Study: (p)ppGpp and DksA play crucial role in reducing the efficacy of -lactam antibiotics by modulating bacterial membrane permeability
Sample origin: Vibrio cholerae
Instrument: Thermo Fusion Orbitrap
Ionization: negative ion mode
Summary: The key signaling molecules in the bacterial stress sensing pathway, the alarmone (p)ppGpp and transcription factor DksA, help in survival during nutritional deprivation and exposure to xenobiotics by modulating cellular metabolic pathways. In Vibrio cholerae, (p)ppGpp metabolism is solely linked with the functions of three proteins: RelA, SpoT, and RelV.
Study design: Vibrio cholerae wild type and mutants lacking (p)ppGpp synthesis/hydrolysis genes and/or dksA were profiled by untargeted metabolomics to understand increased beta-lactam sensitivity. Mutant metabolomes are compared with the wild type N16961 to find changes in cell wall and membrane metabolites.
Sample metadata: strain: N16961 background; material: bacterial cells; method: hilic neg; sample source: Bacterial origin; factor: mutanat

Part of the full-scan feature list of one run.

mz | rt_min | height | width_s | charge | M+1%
342.2400 | 1.35 | 2.5e4 | 5 | - | -
313.1294 | 1.35 | 2.5e4 | 7 | - | -
227.0133 | 1.35 | 2.3e4 | 5 | - | -
678.4728 | 1.35 | 2.2e4 | 7 | - | -
175.0975 | 1.35 | 2.1e4 | 7 | - | -
126.0018 | 1.35 | 1.9e4 | 7 | - | -
492.3100 | 1.35 | 1.9e4 | 7 | - | -
243.1603 | 1.35 | 1.9e4 | 7 | - | -
199.0976 | 1.35 | 1.5e4 | 16 | - | -
145.0505 | 1.35 | 1.4e4 | 12 | - | -
243.1239 | 1.35 | 1.4e4 | 11 | - | -
171.0662 | 1.35 | 1.2e4 | 9 | - | -
245.1396 | 1.35 | 1.2e4 | 7 | - | -
123.0450 | 1.35 | 1.1e4 | 12 | - | -
758.4383 | 1.35 | 9.0e3 | 7 | - | -
768.4805 | 1.35 | 8.1e3 | 7 | - | -
122.0371 | 1.35 | 8.1e3 | 9 | - | -
229.1447 | 1.35 | 8.0e3 | 14 | - | -
732.5198 | 1.35 | 8.0e3 | 9 | - | -
127.0763 | 1.35 | 7.3e3 | 37 | - | -
377.2216 | 1.38 | 5.4e4 | 7 | 1 | 24
480.3099 | 1.38 | 4.1e4 | 7 | - | -
161.0818 | 1.38 | 3.3e4 | 9 | - | -
224.1657 | 1.38 | 3.2e4 | 9 | - | -
313.1196 | 1.38 | 2.9e4 | 7 | - | -
127.0399 | 1.38 | 2.7e4 | 28 | - | -
172.0978 | 1.38 | 2.6e4 | 7 | - | -
760.4098 | 1.38 | 1.8e4 | 9 | - | -
409.2363 | 1.38 | 1.1e4 | 7 | - | -
239.1402 | 1.38 | 8.9e3 | 21 | - | -
173.0819 | 1.38 | 6.5e3 | 27 | - | -
627.2812 | 1.41 | 5.7e4 | 9 | 2 | 62
381.2510 | 1.41 | 4.3e4 | 7 | - | -
613.2655 | 1.41 | 4.2e4 | 9 | 2 | 65
624.4345 | 1.41 | 4.2e4 | 12 | 1 | 34
232.9755 | 1.41 | 4.1e4 | 16 | - | -
646.3371 | 1.41 | 3.4e4 | 7 | - | -
644.3396 | 1.41 | 3.0e4 | 7 | - | -
762.4254 | 1.41 | 3.0e4 | 9 | 1 | 55
268.1669 | 1.41 | 2.9e4 | 12 | - | -
201.0255 | 1.41 | 2.2e4 | 18 | - | -
202.9874 | 1.41 | 2.2e4 | 20 | - | -
234.9759 | 1.41 | 1.9e4 | 21 | - | -
91.0035 | 1.41 | 1.7e4 | 25 | - | -
157.0505 | 1.41 | 1.0e4 | 16 | - | -
451.3292 | 1.41 | 1.0e4 | 9 | - | -
426.2612 | 1.44 | 4.3e4 | 7 | - | -
307.0852 | 1.44 | 4.1e4 | 9 | - | -
305.0873 | 1.44 | 3.5e4 | 7 | - | -
627.4092 | 1.44 | 3.2e4 | 11 | 1 | 23
112.9855 | 1.44 | 3.0e4 | 20 | - | -
243.1715 | 1.44 | 2.0e4 | 21 | - | -
397.2282 | 1.44 | 1.6e4 | 9 | - | -
375.2192 | 1.44 | 1.5e4 | 16 | - | -
713.4741 | 1.44 | 1.5e4 | 9 | - | -
313.1771 | 1.44 | 1.3e4 | 11 | - | -
218.9598 | 1.44 | 7.3e3 | 14 | - | -
187.0098 | 1.44 | 6.7e3 | 12 | - | -
78.9187 | 1.47 | 4.7e4 | 14 | - | -
339.0884 | 1.47 | 1.6e4 | 12 | - | -
95.0249 | 1.47 | 1.6e4 | 12 | - | -
143.9155 | 1.47 | 1.4e4 | 14 | - | -
306.1592 | 1.47 | 1.3e4 | 25 | - | -
376.0085 | 1.47 | 9.9e3 | 7 | - | -
152.8513 | 1.47 | 9.8e3 | 7 | - | -
378.0067 | 1.47 | 8.6e3 | 9 | - | -
154.8494 | 1.47 | 7.6e3 | 9 | - | -
162.0784 | 1.47 | 6.9e3 | 11 | - | -
116.9723 | 1.50 | 1.9e4 | 32 | - | -
119.0169 | 1.50 | 1.8e4 | 21 | - | -
134.9433 | 1.50 | 1.6e4 | 32 | - | -
288.1567 | 1.50 | 1.4e4 | 14 | - | -
121.0399 | 1.50 | 1.0e4 | 11 | - | -
140.9860 | 1.50 | 9.5e3 | 21 | - | -
569.2652 | 1.50 | 9.1e3 | 12 | - | -
236.9714 | 1.50 | 8.0e3 | 18 | - | -
240.7983 | 1.50 | 6.9e3 | 11 | - | -
366.7704 | 1.50 | 6.2e3 | 9 | - | -
348.9253 | 1.50 | 5.9e3 | 18 | - | -
157.9941 | 1.53 | 4.6e4 | 39 | - | -
137.0243 | 1.53 | 3.8e4 | 14 | - | -
133.0505 | 1.53 | 2.6e4 | 14 | - | -
456.1810 | 1.53 | 1.5e4 | 14 | - | -
118.9181 | 1.53 | 1.5e4 | 34 | - | -
231.9504 | 1.53 | 1.5e4 | 12 | - | -
266.7961 | 1.53 | 8.7e3 | 12 | - | -
268.7932 | 1.53 | 8.4e3 | 12 | - | -
314.8850 | 1.53 | 8.1e3 | 11 | - | -
114.9339 | 1.53 | 7.7e3 | 19 | - | -
248.9734 | 1.53 | 7.2e3 | 27 | - | -
114.0195 | 1.53 | 6.7e3 | 21 | - | -
169.8772 | 1.53 | 6.6e3 | 19 | - | -
398.8463 | 1.53 | 6.2e3 | 11 | - | -
302.8667 | 1.53 | 5.8e3 | 7 | - | -
116.0796 | 1.53 | 5.5e3 | 28 | - | -
185.0091 | 1.53 | 5.3e3 | 11 | - | -
338.9294 | 1.53 | 4.9e3 | 9 | - | -
131.0348 | 1.56 | 2.8e4 | 14 | - | -
112.9879 | 1.56 | 2.2e4 | 19 | - | -
120.9276 | 1.56 | 1.9e4 | 18 | - | -
179.0381 | 1.56 | 1.5e4 | 27 | - | -
121.0405 | 1.56 | 1.4e4 | 14 | - | -
160.9412 | 1.56 | 1.0e4 | 11 | - | -
109.0406 | 1.56 | 9.8e3 | 43 | - | -
229.9889 | 1.56 | 9.7e3 | 9 | - | -
280.8117 | 1.56 | 8.5e3 | 11 | - | -
292.8378 | 1.56 | 8.3e3 | 12 | - | -
282.8089 | 1.56 | 8.0e3 | 11 | - | -
167.8775 | 1.56 | 7.6e3 | 23 | - | -
139.9754 | 1.56 | 7.0e3 | 28 | - | -
391.0213 | 1.56 | 6.9e3 | 39 | - | -
310.8983 | 1.56 | 6.3e3 | 11 | - | -
356.7415 | 1.56 | 6.2e3 | 11 | - | -
673.9655 | 1.56 | 6.1e3 | 12 | - | -
254.9681 | 1.56 | 6.0e3 | 16 | - | -
145.9496 | 1.56 | 4.8e3 | 9 | - | -
274.8667 | 1.56 | 4.5e3 | 9 | - | -
132.9463 | 1.59 | 5.5e4 | 25 | - | -
99.0086 | 1.59 | 3.6e4 | 48 | - | -
135.9208 | 1.59 | 3.1e4 | 16 | - | -
102.9567 | 1.59 | 2.4e4 | 14 | - | -
290.8405 | 1.59 | 1.4e4 | 11 | - | -
300.8694 | 1.59 | 1.2e4 | 12 | - | -
146.9658 | 1.59 | 1.1e4 | 9 | - | -
118.9694 | 1.59 | 8.8e3 | 18 | - | -
388.6639 | 1.59 | 8.5e3 | 11 | - | -
104.9537 | 1.59 | 7.2e3 | 12 | - | -
324.9138 | 1.59 | 6.2e3 | 11 | - | -
374.8019 | 1.59 | 6.1e3 | 11 | - | -
102.0640 | 1.59 | 6.0e3 | 16 | - | -
372.9886 | 1.59 | 5.3e3 | 14 | - | -
123.9019 | 1.59 | 5.3e3 | 23 | - | -
137.9178 | 1.62 | 1.1e4 | 14 | - | -
158.9950 | 1.62 | 1.0e4 | 34 | - | -
121.9439 | 1.62 | 8.2e3 | 14 | - | -
227.0050 | 1.62 | 7.6e3 | 25 | - | -
116.0715 | 1.62 | 6.3e3 | 30 | - | -
317.0992 | 1.62 | 6.0e3 | 7 | - | -
179.0925 | 1.62 | 5.3e3 | 9 | - | -
85.9994 | 1.62 | 4.7e3 | 14 | - | -
199.8050 | 1.64 | 5.7e4 | 9 | - | -
96.9696 | 1.64 | 4.2e4 | 21 | - | -
153.8685 | 1.64 | 3.8e4 | 11 | - | -
119.9468 | 1.64 | 3.1e4 | 12 | - | -
259.8164 | 1.64 | 2.6e4 | 7 | - | -
155.8655 | 1.64 | 2.5e4 | 9 | - | -
87.0450 | 1.64 | 2.3e4 | 28 | - | -
540.5181 | 1.64 | 2.0e4 | 9 | - | -
138.0559 | 1.64 | 1.8e4 | 25 | - | -
542.5153 | 1.64 | 1.8e4 | 9 | - | -
98.9667 | 1.64 | 1.7e4 | 19 | - | -
468.5826 | 1.64 | 1.6e4 | 9 | - | -
117.9285 | 1.64 | 1.6e4 | 21 | - | -
614.4505 | 1.64 | 1.4e4 | 11 | - | -
201.8021 | 1.64 | 1.2e4 | 7 | - | -
300.7490 | 1.64 | 1.2e4 | 9 | - | -
359.0782 | 1.64 | 1.1e4 | 16 | - | -
988.1084 | 1.64 | 1.0e4 | 5 | - | -
688.3840 | 1.64 | 9.8e3 | 12 | - | -
544.5129 | 1.64 | 9.8e3 | 11 | - | -
130.0872 | 1.64 | 8.9e3 | 35 | - | -
692.3779 | 1.64 | 8.8e3 | 9 | - | -
298.7519 | 1.64 | 6.2e3 | 7 | - | -
406.9494 | 1.64 | 6.0e3 | 21 | - | -
382.8864 | 1.64 | 5.9e3 | 23 | - | -
986.1113 | 1.64 | 5.7e3 | 7 | - | -
276.8641 | 1.64 | 5.2e3 | 11 | - | -
166.8330 | 1.64 | 5.2e3 | 14 | - | -
408.9466 | 1.64 | 5.2e3 | 16 | - | -
343.0001 | 1.64 | 5.0e3 | 14 | - | -
118.0409 | 1.64 | 4.5e3 | 11 | - | -
406.6296 | 1.67 | 5.4e4 | 9 | - | -
480.5622 | 1.67 | 4.7e4 | 7 | - | -
336.6916 | 1.67 | 4.6e4 | 11 | - | -
482.5594 | 1.67 | 4.4e4 | 11 | - | -
318.7203 | 1.67 | 4.3e4 | 9 | - | -
242.7903 | 1.67 | 3.7e4 | 9 | - | -
484.5568 | 1.67 | 3.6e4 | 9 | - | -
241.1195 | 1.67 | 3.5e4 | 11 | - | -
314.7259 | 1.67 | 3.5e4 | 9 | - | -
556.4920 | 1.67 | 3.1e4 | 9 | - | -
410.6242 | 1.67 | 3.0e4 | 9 | - | -
390.6556 | 1.67 | 2.8e4 | 9 | - | -
404.6325 | 1.67 | 2.5e4 | 7 | - | -
466.5852 | 1.67 | 2.5e4 | 9 | - | -
392.6529 | 1.67 | 2.5e4 | 9 | - | -
262.7589 | 1.67 | 2.4e4 | 9 | - | -
240.7933 | 1.67 | 2.4e4 | 11 | - | -
137.8917 | 1.67 | 2.4e4 | 14 | - | -
464.5881 | 1.67 | 2.4e4 | 9 | - | -
132.9000 | 1.67 | 2.1e4 | 16 | - | -
558.4893 | 1.67 | 2.1e4 | 11 | - | -
244.7875 | 1.67 | 2.1e4 | 11 | - | -
554.4948 | 1.67 | 2.0e4 | 11 | - | -
128.9990 | 1.67 | 1.8e4 | 9 | - | -
166.8605 | 1.67 | 1.7e4 | 11 | - | -
320.7174 | 1.67 | 1.6e4 | 9 | - | -
135.9709 | 1.67 | 1.6e4 | 37 | - | -
478.5651 | 1.67 | 1.6e4 | 9 | - | -
690.3808 | 1.67 | 1.5e4 | 7 | - | -
630.4249 | 1.67 | 1.4e4 | 9 | - | -
486.5541 | 1.67 | 1.4e4 | 9 | - | -
168.8320 | 1.67 | 1.4e4 | 12 | - | -
632.4219 | 1.67 | 1.4e4 | 9 | - | -
706.3548 | 1.67 | 1.3e4 | 12 | - | -
538.5210 | 1.67 | 1.3e4 | 9 | - | -
616.4479 | 1.67 | 1.2e4 | 7 | - | -
338.6888 | 1.67 | 1.2e4 | 11 | - | -
394.6500 | 1.67 | 1.2e4 | 9 | - | -
560.4869 | 1.67 | 1.2e4 | 11 | - | -
412.6214 | 1.67 | 1.1e4 | 9 | - | -
628.4275 | 1.67 | 1.1e4 | 11 | - | -
704.3573 | 1.67 | 1.1e4 | 12 | - | -
106.0409 | 1.67 | 1.1e4 | 21 | - | -
634.4197 | 1.67 | 1.0e4 | 7 | - | -
390.2167 | 1.67 | 9.1e3 | 30 | - | -
83.0500 | 1.67 | 8.3e3 | 25 | - | -
248.1739 | 1.67 | 7.3e3 | 34 | - | -
160.9113 | 1.67 | 6.6e3 | 14 | - | -
96.0089 | 1.67 | 6.6e3 | 28 | - | -
346.9283 | 1.67 | 6.3e3 | 30 | - | -
158.9117 | 1.67 | 6.3e3 | 16 | - | -
265.1327 | 1.67 | 5.6e3 | 12 | - | -
298.1565 | 1.67 | 5.1e3 | 11 | - | -
212.0751 | 1.67 | 4.9e3 | 19 | - | -
136.0402 | 1.67 | 4.9e3 | 11 | - | -
694.4755 | 1.67 | 4.5e3 | 21 | - | -
135.8946 | 1.70 | 5.5e4 | 16 | - | -
181.0506 | 1.70 | 4.5e4 | 21 | - | -
222.9681 | 1.70 | 3.5e4 | 12 | - | -
208.9346 | 1.70 | 3.4e4 | 11 | - | -
277.0598 | 1.70 | 3.2e4 | 12 | - | -
194.9059 | 1.70 | 3.0e4 | 5 | - | -
186.8285 | 1.70 | 2.9e4 | 12 | - | -
208.0285 | 1.70 | 2.8e4 | 12 | - | -
166.8348 | 1.70 | 2.7e4 | 11 | - | -
166.9836 | 1.70 | 2.5e4 | 23 | - | -
229.0289 | 1.70 | 2.5e4 | 21 | - | -
170.9968 | 1.70 | 2.4e4 | 14 | - | -
115.9205 | 1.70 | 2.3e4 | 14 | - | -
166.8366 | 1.70 | 2.2e4 | 12 | - | -
96.9219 | 1.70 | 2.0e4 | 23 | - | -
94.9807 | 1.70 | 1.8e4 | 34 | - | -
176.0386 | 1.70 | 1.8e4 | 21 | - | -
202.9604 | 1.70 | 1.6e4 | 11 | - | -
168.8575 | 1.70 | 1.5e4 | 11 | - | -
210.9316 | 1.70 | 1.4e4 | 12 | - | -
275.1171 | 1.70 | 1.2e4 | 16 | - | -
161.8422 | 1.70 | 1.1e4 | 11 | - | -
279.0569 | 1.70 | 1.1e4 | 16 | - | -
130.9572 | 1.70 | 1.0e4 | 41 | - | -
333.0568 | 1.70 | 9.9e3 | 7 | - | -
100.9334 | 1.70 | 9.9e3 | 14 | - | -
708.3517 | 1.70 | 7.6e3 | 11 | - | -
173.0041 | 1.70 | 7.5e3 | 21 | - | -
232.0827 | 1.70 | 7.2e3 | 9 | - | -
201.0405 | 1.70 | 6.3e3 | 12 | - | -
196.0382 | 1.70 | 5.3e3 | 12 | - | -
128.8920 | 1.73 | 2.8e4 | 25 | - | -
130.8890 | 1.73 | 2.7e4 | 23 | - | -
158.8466 | 1.73 | 1.3e4 | 16 | - | -
182.0458 | 1.73 | 1.0e4 | 11 | - | -
136.8929 | 1.73 | 9.8e3 | 20 | - | -
134.8647 | 1.73 | 9.2e3 | 51 | - | -
221.9706 | 1.73 | 9.1e3 | 11 | - | -
313.1196 | 1.73 | 7.6e3 | 12 | - | -
112.8969 | 1.76 | 4.6e4 | 66 | - | -
345.0610 | 1.76 | 3.2e4 | 18 | - | -
144.8696 | 1.76 | 2.7e4 | 28 | - | -
347.0579 | 1.76 | 1.2e4 | 21 | - | -
160.8436 | 1.76 | 9.7e3 | 27 | - | -
148.8637 | 1.76 | 9.2e3 | 23 | - | -
158.9390 | 1.79 | 3.2e4 | 32 | - | -
146.8666 | 1.79 | 3.0e4 | 35 | - | -
99.9256 | 1.79 | 1.0e4 | 55 | - | -
132.8862 | 1.79 | 9.4e3 | 20 | - | -
244.9824 | 1.79 | 8.6e3 | 43 | - | -
178.8429 | 1.79 | 7.4e3 | 30 | - | -
234.0984 | 1.79 | 5.1e3 | 18 | - | -
184.0196 | 1.82 | 2.2e4 | 14 | - | -
146.9966 | 1.82 | 1.0e4 | 12 | - | -
202.0276 | 1.82 | 9.6e3 | 12 | - | -
182.0225 | 1.85 | 5.4e4 | 16 | - | -
166.0509 | 1.85 | 5.1e4 | 16 | - | -
216.9055 | 1.85 | 1.8e4 | 50 | - | -
146.0457 | 1.85 | 1.1e4 | 11 | - | -
842.9856 | 1.88 | 1.8e4 | 44 | - | -
843.7381 | 1.88 | 1.4e4 | 36 | 1 | 56
949.2452 | 1.88 | 1.4e4 | 12 | 1 | 78
111.0086 | 1.88 | 6.3e3 | 20 | - | -
163.9021 | 1.91 | 1.4e4 | 51 | - | -
666.3087 | 1.91 | 1.1e4 | 9 | - | -
985.6600 | 1.91 | 1.0e4 | 21 | - | -
880.3175 | 1.91 | 7.4e3 | 14 | - | -
168.0665 | 1.94 | 2.2e4 | 18 | - | -
841.7410 | 1.94 | 1.7e4 | 32 | - | -
300.0671 | 1.94 | 1.2e4 | 23 | - | -
340.9461 | 1.94 | 7.8e3 | 30 | - | -
161.0091 | 1.94 | 5.9e3 | 21 | - | -
137.0355 | 1.97 | 3.1e4 | 44 | - | -
221.0668 | 1.97 | 7.7e3 | 12 | - | -
277.1326 | 1.97 | 7.3e3 | 21 | - | -
679.6626 | 2.00 | 1.5e4 | 37 | - | -
835.6769 | 2.00 | 1.5e4 | 37 | - | -
161.0454 | 2.00 | 7.8e3 | 21 | - | -
844.9831 | 2.03 | 1.9e4 | 50 | - | -
843.6514 | 2.03 | 1.5e4 | 48 | - | -
701.6438 | 2.03 | 1.4e4 | 50 | - | -
846.9797 | 2.03 | 1.2e4 | 20 | - | -
505.9673 | 2.03 | 1.1e4 | 46 | - | -
791.3141 | 2.03 | 9.4e3 | 21 | - | -
144.0301 | 2.03 | 6.6e3 | 11 | - | -
229.1558 | 2.03 | 5.9e3 | 16 | - | -
478.2942 | 2.06 | 4.3e4 | 12 | 1 | 24
298.0701 | 2.06 | 3.9e4 | 25 | - | -
932.2609 | 2.06 | 1.4e4 | 28 | - | -
505.3016 | 2.06 | 1.4e4 | 20 | - | -
842.2404 | 2.09 | 1.7e4 | 37 | - | -
846.3147 | 2.09 | 1.4e4 | 39 | - | -
702.9754 | 2.09 | 1.3e4 | 44 | - | -
700.9781 | 2.09 | 1.2e4 | 37 | - | -
841.2416 | 2.09 | 1.1e4 | 27 | - | -
986.9910 | 2.09 | 9.2e3 | 27 | - | -
845.6485 | 2.12 | 1.6e4 | 43 | - | -
836.2593 | 2.12 | 1.3e4 | 34 | - | -
747.6712 | 2.12 | 1.0e4 | 9 | - | -
730.6685 | 2.15 | 2.9e4 | 36 | - | -
697.9960 | 2.15 | 2.6e4 | 36 | - | -
872.0106 | 2.15 | 2.5e4 | 34 | - | -
978.0176 | 2.15 | 2.4e4 | 30 | - | -
891.5098 | 2.15 | 1.9e4 | 39 | - | -
926.3457 | 2.15 | 1.9e4 | 36 | - | -
214.9085 | 2.15 | 1.5e4 | 51 | - | -
839.7543 | 2.15 | 1.5e4 | 36 | - | -
161.9051 | 2.15 | 1.4e4 | 50 | - | -
943.7638 | 2.15 | 1.2e4 | 37 | - | -
733.3312 | 2.15 | 1.2e4 | 37 | - | -
589.9924 | 2.15 | 1.1e4 | 32 | - | -
218.9026 | 2.15 | 9.4e3 | 30 | - | -
981.6779 | 2.15 | 8.8e3 | 12 | - | -
987.6566 | 2.15 | 8.6e3 | 28 | - | -
733.9963 | 2.15 | 8.5e3 | 16 | - | -
461.9911 | 2.18 | 3.9e4 | 34 | - | -
785.6689 | 2.18 | 3.4e4 | 27 | - | -
766.6700 | 2.18 | 3.2e4 | 37 | - | -
873.3422 | 2.18 | 2.9e4 | 34 | - | -
482.6544 | 2.18 | 2.3e4 | 23 | - | -
841.3351 | 2.18 | 2.0e4 | 39 | - | -
292.0708 | 2.18 | 1.9e4 | 21 | - | -
702.3095 | 2.18 | 1.6e4 | 43 | - | -
643.6615 | 2.18 | 1.6e4 | 21 | - | -
274.4827 | 2.18 | 1.5e4 | 34 | - | -
623.3302 | 2.18 | 1.4e4 | 34 | - | -
639.6671 | 2.18 | 1.4e4 | 32 | - | -
749.6677 | 2.18 | 1.3e4 | 37 | - | -
728.0059 | 2.18 | 1.1e4 | 36 | - | -
873.6752 | 2.18 | 1.1e4 | 20 | - | -
478.6603 | 2.18 | 9.7e3 | 32 | - | -
676.3340 | 2.21 | 3.7e4 | 34 | - | -
731.3345 | 2.21 | 3.1e4 | 28 | - | -
500.9879 | 2.21 | 2.7e4 | 28 | - | -
675.6683 | 2.21 | 2.3e4 | 36 | - | -
657.3351 | 2.21 | 2.0e4 | 32 | - | -
692.0046 | 2.21 | 2.0e4 | 34 | - | -
819.6735 | 2.21 | 1.9e4 | 32 | - | -
501.6536 | 2.21 | 1.8e4 | 27 | - | -
821.0042 | 2.21 | 1.5e4 | 34 | - | -
819.0074 | 2.21 | 1.5e4 | 41 | - | -
804.6679 | 2.21 | 1.5e4 | 32 | - | -
836.3428 | 2.21 | 1.4e4 | 37 | - | -
514.9940 | 2.21 | 1.3e4 | 39 | - | -
304.9783 | 2.21 | 1.3e4 | 36 | - | -
908.6774 | 2.21 | 1.3e4 | 18 | - | -
946.6756 | 2.21 | 1.2e4 | 34 | 3 | 242
699.3274 | 2.21 | 1.1e4 | 30 | - | -
941.0169 | 2.21 | 9.4e3 | 14 | - | -
625.9933 | 2.21 | 8.6e3 | 21 | - | -
731.9998 | 2.24 | 2.7e4 | 36 | - | -
445.9876 | 2.24 | 2.2e4 | 27 | - | -
843.2389 | 2.24 | 1.4e4 | 44 | - | -
424.2472 | 2.24 | 1.2e4 | 14 | - | -
483.9860 | 2.24 | 1.2e4 | 14 | - | -
691.3388 | 2.24 | 1.1e4 | 20 | - | -
948.7464 | 2.24 | 1.1e4 | 34 | - | -
840.2501 | 2.24 | 9.9e3 | 16 | - | -
783.0061 | 2.27 | 4.1e4 | 30 | - | -
660.6635 | 2.27 | 2.8e4 | 36 | - | -
91.9665 | 2.27 | 2.5e4 | 39 | - | -
426.9883 | 2.27 | 2.3e4 | 21 | - | -
642.3300 | 2.27 | 2.1e4 | 28 | - | -
427.6540 | 2.27 | 2.0e4 | 27 | - | -
728.6716 | 2.27 | 1.9e4 | 36 | 3 | 71
276.4797 | 2.27 | 1.7e4 | 36 | - | -
943.3475 | 2.27 | 1.3e4 | 28 | - | -
656.6693 | 2.27 | 1.3e4 | 32 | - | -
870.6790 | 2.27 | 1.3e4 | 36 | - | -
818.3419 | 2.27 | 1.3e4 | 36 | - | -
644.3272 | 2.27 | 1.2e4 | 16 | - | -
544.4915 | 2.27 | 1.1e4 | 30 | - | -
549.9970 | 2.27 | 1.1e4 | 32 | - | -
